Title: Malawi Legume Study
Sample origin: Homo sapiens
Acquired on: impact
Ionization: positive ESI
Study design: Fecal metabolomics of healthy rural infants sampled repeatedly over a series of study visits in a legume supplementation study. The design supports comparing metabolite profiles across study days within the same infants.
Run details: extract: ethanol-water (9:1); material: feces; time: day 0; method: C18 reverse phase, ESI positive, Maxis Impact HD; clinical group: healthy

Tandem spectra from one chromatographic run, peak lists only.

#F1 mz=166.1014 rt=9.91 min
strong (>30%): 166.098 124.087
medium (5-30%): 148.088 125.080
weak (<5%): 151.007 150.108 141.076 138.110 124.064 123.074 107.058 85.076 84.044 83.061

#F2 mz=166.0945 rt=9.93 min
strong (>30%): 166.098 124.087
medium (5-30%): 148.090 125.073
weak (<5%): 151.098 150.086 149.093 107.061 83.060

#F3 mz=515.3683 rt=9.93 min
strong (>30%): 513.400 513.343 513.259 469.325 442.961 399.929 321.893 263.956 259.076 233.020 190.022 179.074 177.090 90.968

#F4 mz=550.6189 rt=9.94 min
strong (>30%): 550.623
medium (5-30%): 548.409 508.081 419.926 313.210 305.175 298.349 284.296 216.131 190.025
weak (<5%): 510.996 420.153 358.927 87.044

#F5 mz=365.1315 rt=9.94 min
strong (>30%): 226.956 158.965 90.977
medium (5-30%): 363.229 363.176 305.092 270.061 229.085 215.104 176.979 162.999 159.053 158.921 129.990

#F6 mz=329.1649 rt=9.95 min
strong (>30%): 207.123 158.964 90.977
medium (5-30%): 327.388 327.250 293.108 284.155 282.054 239.084 231.128 197.074 193.069 190.985 181.084

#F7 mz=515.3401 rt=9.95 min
strong (>30%): 512.526 473.005 470.302 421.980 335.096 331.925 317.784 307.025 283.174 263.963 254.139 240.750 151.016 90.977

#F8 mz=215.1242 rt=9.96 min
strong (>30%): 215.126 80.947
medium (5-30%): 213.111 188.122 174.115 158.071 157.046 144.048 104.009

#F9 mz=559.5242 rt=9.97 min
strong (>30%): 559.519
medium (5-30%): 557.396 557.298 556.369 535.206 515.477 271.086 226.949 158.962 87.042
weak (<5%): 515.336 329.130 290.951 269.129

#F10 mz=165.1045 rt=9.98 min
strong (>30%): 124.087
medium (5-30%): 148.085 125.084 125.067 123.092 83.060 80.949
weak (<5%): 149.082 147.066 140.086 120.064 85.038

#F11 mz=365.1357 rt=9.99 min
strong (>30%): 365.137 226.953 158.966 90.978
medium (5-30%): 363.219 220.981 216.925 169.007 163.072
weak (<5%): 254.124 230.986 189.046 158.943 91.984

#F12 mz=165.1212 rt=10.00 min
strong (>30%): 124.087
medium (5-30%): 148.086 126.078 107.064 83.057
weak (<5%): 147.090 126.022 125.071 124.041 123.866 118.965 96.081 84.043 82.027

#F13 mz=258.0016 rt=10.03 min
strong (>30%): 90.976
medium (5-30%): 256.100 240.261 213.022 191.021 190.021 188.972 186.105 176.070 148.008 122.010 120.984 104.008 87.977

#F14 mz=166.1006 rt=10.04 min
strong (>30%): 166.098 124.087
medium (5-30%): 148.088 125.077
weak (<5%): 149.079 147.091 139.098 123.090 107.057 83.062 80.052

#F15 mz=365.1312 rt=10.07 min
strong (>30%): 226.950 158.966 90.976
medium (5-30%): 345.245 307.152 296.047 289.117 261.072 260.960 199.102 177.025 159.970 117.029 90.957

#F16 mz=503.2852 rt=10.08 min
strong (>30%): 503.282
medium (5-30%): 501.403 501.333 457.274 399.241 298.971 233.026 190.020 176.075 151.112 101.072
weak (<5%): 430.212 355.196 169.033

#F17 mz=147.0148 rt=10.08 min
strong (>30%): 123.964
medium (5-30%): 133.959
weak (<5%): 132.080 124.968 122.972 108.082

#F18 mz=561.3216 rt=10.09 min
strong (>30%): 561.321 559.519 559.381
medium (5-30%): 559.264 558.508 519.713 515.332 457.278 410.059 355.169 190.018 158.961 132.983 101.069

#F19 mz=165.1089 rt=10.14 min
strong (>30%): 165.112 124.086
medium (5-30%): 148.087 125.073
weak (<5%): 149.080 135.970 135.043 126.075 84.047 83.058 82.065 82.030 81.043 80.947

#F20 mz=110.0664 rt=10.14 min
strong (>30%): 110.071 109.078
medium (5-30%): 110.029 109.048

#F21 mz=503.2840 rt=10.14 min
strong (>30%): 503.286
medium (5-30%): 501.365 501.279 458.286 457.283 399.234 373.160 364.990 337.099 254.046 234.033 226.953 191.236 147.012

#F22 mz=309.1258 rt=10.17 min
strong (>30%): 309.130
medium (5-30%): 307.149 280.164 263.123 242.048 241.051 213.977 201.037 193.055 151.100 151.014 148.011 106.947 81.070

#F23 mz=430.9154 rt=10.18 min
strong (>30%): 429.280 226.952 158.965 90.977
medium (5-30%): 429.241 428.302 428.261 362.930 356.353 283.063 252.877 248.099 226.921 123.043

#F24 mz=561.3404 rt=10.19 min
strong (>30%): 559.517 559.382
medium (5-30%): 559.263 558.393 515.381 515.314 310.254 289.109 269.966 226.939 190.008 158.966 146.970 104.013

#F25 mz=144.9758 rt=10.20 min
strong (>30%): 121.966
medium (5-30%): 131.962
weak (<5%): 122.965

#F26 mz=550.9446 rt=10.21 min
strong (>30%): 549.330 548.339 510.378 316.980 298.346 294.137 226.953 206.142 177.017 148.019 125.036 122.983 101.072 90.972

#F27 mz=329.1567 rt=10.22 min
strong (>30%): 329.158
medium (5-30%): 327.384 327.245 255.121 207.120 199.088 191.028 191.013 188.120 183.063 158.965 122.982 90.975 87.977

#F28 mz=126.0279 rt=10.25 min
strong (>30%): 124.114 124.088 85.052 84.081 84.054

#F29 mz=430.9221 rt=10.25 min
strong (>30%): 428.301 226.951 158.964
medium (5-30%): 429.389 429.320 429.285 428.266 428.234 427.437 320.851 297.027 266.068 228.965 90.978

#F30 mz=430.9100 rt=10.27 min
strong (>30%): 429.280 226.952 158.963 90.976
medium (5-30%): 429.228 428.302 362.990 362.921 294.848 293.105 260.971 225.104 170.026 162.998

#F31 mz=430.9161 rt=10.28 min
strong (>30%): 429.285 226.952 158.963
medium (5-30%): 428.303 295.897 294.954 294.933 258.994 216.924 207.088 203.080 190.021 107.968 90.978

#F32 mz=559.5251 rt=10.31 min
strong (>30%): 557.435 557.384 556.811 519.455 339.068 241.044 226.960 219.043 195.973 181.085 123.113 105.003 101.072 87.047

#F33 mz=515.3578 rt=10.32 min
strong (>30%): 515.357
medium (5-30%): 513.346 502.823 419.287 378.912 331.932 263.961 243.942 235.962 226.951 158.962 139.073 90.978 80.949

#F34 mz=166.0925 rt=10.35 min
strong (>30%): 124.087
medium (5-30%): 125.087
weak (<5%): 151.111 149.081 147.086 139.089 123.090 123.077 121.040 112.096 107.060 106.056 95.061 84.048

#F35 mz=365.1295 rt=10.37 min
strong (>30%): 226.953 158.966 90.977
medium (5-30%): 363.248 293.167 287.061 277.176 237.114 171.098 162.999 161.022 161.004 159.969 123.042

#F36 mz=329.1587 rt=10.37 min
strong (>30%): 329.160
medium (5-30%): 327.179 283.174 283.144 263.962 259.032 252.931 208.969 175.949 158.966 155.146 138.076 104.998 90.975

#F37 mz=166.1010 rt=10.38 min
strong (>30%): 166.098 124.087
medium (5-30%): 125.085
weak (<5%): 151.010 150.067 149.082 148.088 147.073 126.063 125.049 107.061 85.041 84.043 83.061

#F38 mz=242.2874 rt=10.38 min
strong (>30%): 187.203 186.099 186.068 181.121 152.965 90.982 85.103

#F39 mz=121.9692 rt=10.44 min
strong (>30%): 122.096 121.966
medium (5-30%): 122.072 121.941
weak (<5%): 122.051

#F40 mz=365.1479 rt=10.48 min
strong (>30%): 226.953 158.964
medium (5-30%): 363.291 363.245 363.136 298.975 276.776 230.994 216.923 164.001 163.000 161.030 122.065 90.978

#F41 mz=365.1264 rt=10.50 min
strong (>30%): 226.952 158.961 90.977
medium (5-30%): 363.200 337.126 307.888 305.180 243.096 235.135 229.003 203.103 168.037 162.999 156.015

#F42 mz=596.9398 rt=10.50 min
strong (>30%): 504.925 368.954
medium (5-30%): 595.393 595.256 505.924 399.935 386.955 331.949 263.959 260.956 235.970 233.026 226.949 213.981
